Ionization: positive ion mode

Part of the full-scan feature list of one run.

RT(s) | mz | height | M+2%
703 | 101.507 | 8.1e0 | -
704 | 178.989 | 9.8e0 | -
704 | 597.300 | 4.7e1 | -
704 | 112.513 | 1.6e1 | -
705 | 122.964 | 7.1e0 | -
705 | 139.027 | 6.7e0 | -
705 | 100.010 | 1.3e1 | -
706 | 143.960 | 4.1e1 | -
706 | 523.276 | 1.0e1 | -
707 | 335.150 | 7.1e0 | -
707 | 128.953 | 3.6e1 | -
707 | 182.970 | 3.2e1 | -
707 | 102.087 | 1.1e1 | -
708 | 145.958 | 2.2e1 | -
708 | 243.888 | 1.3e1 | -
708 | 169.976 | 8.1e0 | -
708 | 522.283 | 4.8e1 | -
709 | 112.961 | 1.1e1 | -
711 | 243.890 | 1.6e1 | -
711 | 792.591 | 7.5e0 | -
711 | 114.013 | 6.9e0 | -
711 | 108.960 | 6.1e0 | -
711 | 154.968 | 1.1e1 | -
712 | 126.962 | 9.1e0 | -
712 | 128.951 | 2.5e1 | -
712 | 171.989 | 7.1e0 | -
713 | 138.977 | 8.1e0 | -
713 | 101.072 | 1.7e1 | -
713 | 117.965 | 1.0e1 | -
714 | 254.917 | 9.0e0 | -
714 | 115.965 | 4.0e1 | -
714 | 110.520 | 8.1e0 | -
715 | 489.261 | 3.6e1 | -
715 | 143.961 | 3.4e1 | -
715 | 145.952 | 1.7e1 | -
715 | 169.980 | 1.2e1 | -
715 | 100.013 | 1.6e1 | -
715 | 337.280 | 7.1e0 | -
716 | 507.270 | 2.1e1 | -
716 | 111.979 | 1.9e1 | -
716 | 490.267 | 1.4e1 | -
717 | 142.988 | 1.2e1 | -
717 | 258.886 | 1.3e1 | -
717 | 101.508 | 1.0e1 | -
718 | 169.975 | 9.1e0 | -
718 | 437.350 | 7.1e0 | -
719 | 137.966 | 1.0e1 | -
719 | 349.295 | 1.0e1 | -
719 | 528.409 | 4.9e1 | -
719 | 433.234 | 1.8e1 | -
720 | 112.519 | 1.8e1 | -
720 | 115.967 | 2.4e1 | -
720 | 157.997 | 1.1e1 | -
721 | 402.297 | 1.5e1 | -
721 | 101.008 | 8.1e0 | -
722 | 128.949 | 2.6e1 | -
722 | 511.391 | 1.7e1 | -
722 | 437.332 | 9.1e0 | -
723 | 111.520 | 4.6e1 | -
723 | 423.330 | 4.5e1 | -
723 | 112.960 | 1.2e1 | -
723 | 327.251 | 8.1e0 | -
724 | 291.255 | 3.5e1 | -
724 | 112.516 | 2.2e1 | -
724 | 425.365 | 1.7e1 | -
724 | 110.518 | 1.2e1 | -
724 | 468.379 | 3.1e1 | -
725 | 424.361 | 5.4e1 | -
726 | 336.290 | 5.0e1 | -
726 | 459.320 | 1.3e1 | -
726 | 403.300 | 7.1e0 | -
727 | 243.882 | 2.2e1 | -
727 | 137.965 | 1.2e1 | -
727 | 114.970 | 7.1e0 | -
728 | 184.985 | 4.4e1 | -
728 | 371.285 | 2.3e1 | -
728 | 278.182 | 1.0e1 | -
728 | 147.964 | 7.1e0 | -
729 | 117.962 | 2.0e1 | -
730 | 186.962 | 3.8e1 | -
730 | 277.179 | 2.9e1 | -
730 | 597.296 | 1.5e1 | -
730 | 140.958 | 1.1e1 | -
730 | 124.956 | 1.0e1 | -
730 | 445.324 | 7.5e0 | -
730 | 165.986 | 1.7e1 | -
730 | 111.980 | 1.7e1 | -
731 | 371.277 | 2.1e1 | -
731 | 349.298 | 2.0e1 | -
732 | 201.007 | 1.1e1 | -
732 | 126.959 | 6.1e0 | -
732 | 111.983 | 1.3e1 | -
732 | 489.332 | 7.1e0 | -
733 | 140.952 | 1.5e1 | -
733 | 109.517 | 6.1e0 | -
733 | 597.295 | 1.4e1 | -
734 | 128.954 | 2.3e1 | -
734 | 349.289 | 2.0e1 | -
734 | 130.961 | 1.5e1 | -
734 | 156.983 | 1.3e1 | -
